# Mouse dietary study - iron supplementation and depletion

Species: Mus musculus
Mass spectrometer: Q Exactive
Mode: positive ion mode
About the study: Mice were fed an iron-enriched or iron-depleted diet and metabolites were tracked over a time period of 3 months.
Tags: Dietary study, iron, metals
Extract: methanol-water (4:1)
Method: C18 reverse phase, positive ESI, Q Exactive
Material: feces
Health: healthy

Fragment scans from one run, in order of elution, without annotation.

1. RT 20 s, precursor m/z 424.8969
strong (>40%): 90.977	220.935	288.922. medium (10-40%): 106.951. weak (<10%): 158.964	288.969.

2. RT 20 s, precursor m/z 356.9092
strong (>40%): 90.977	220.935. medium (10-40%): 288.922. weak (<10%): 106.951	136.048	288.971	289.043.

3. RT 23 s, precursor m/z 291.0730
strong (>40%): 159.028. medium (10-40%): 291.069. weak (<10%): 174.039	175.002	175.043.

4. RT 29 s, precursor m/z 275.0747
strong (>40%): 275.074. medium (10-40%): 159.028. weak (<10%): 99.044	115.037	131.134	164.964	185.042	200.917	207.024	257.116.

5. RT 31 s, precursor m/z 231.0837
strong (>40%): 167.045	231.084. medium (10-40%): 185.056. weak (<10%): 100.076	115.037	116.071	139.037	139.050	189.106	213.074.

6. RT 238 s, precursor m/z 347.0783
strong (>40%): 249.110. medium (10-40%): 247.094	265.105. weak (<10%): 231.100	249.146	311.056	347.076.

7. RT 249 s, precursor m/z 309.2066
strong (>40%): 275.175	293.186. medium (10-40%): 247.181. weak (<10%): 81.071	225.109	229.076	265.191	275.145	275.204	293.156.

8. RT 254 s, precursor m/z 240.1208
strong (>40%): 240.121. medium (10-40%): 222.168. weak (<10%): 78.053	84.045	125.085	158.206	212.127	216.951.

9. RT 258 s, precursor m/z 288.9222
strong (>40%): 90.977. medium (10-40%): 220.935. weak (<10%): 85.040.

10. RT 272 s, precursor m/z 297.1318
strong (>40%): 232.929	250.939	297.131. medium (10-40%): 84.960	154.123	158.928	182.118	204.933	279.121	279.205.

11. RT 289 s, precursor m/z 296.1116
strong (>40%): 255.058	296.111. medium (10-40%): 278.100	278.174. weak (<10%): 214.124	227.089	255.086	260.164	268.056	278.138.

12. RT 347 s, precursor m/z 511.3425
strong (>40%): 493.328	511.341. medium (10-40%): 475.318. weak (<10%): 81.071	237.161	293.224	307.237	457.311	466.867	493.259.
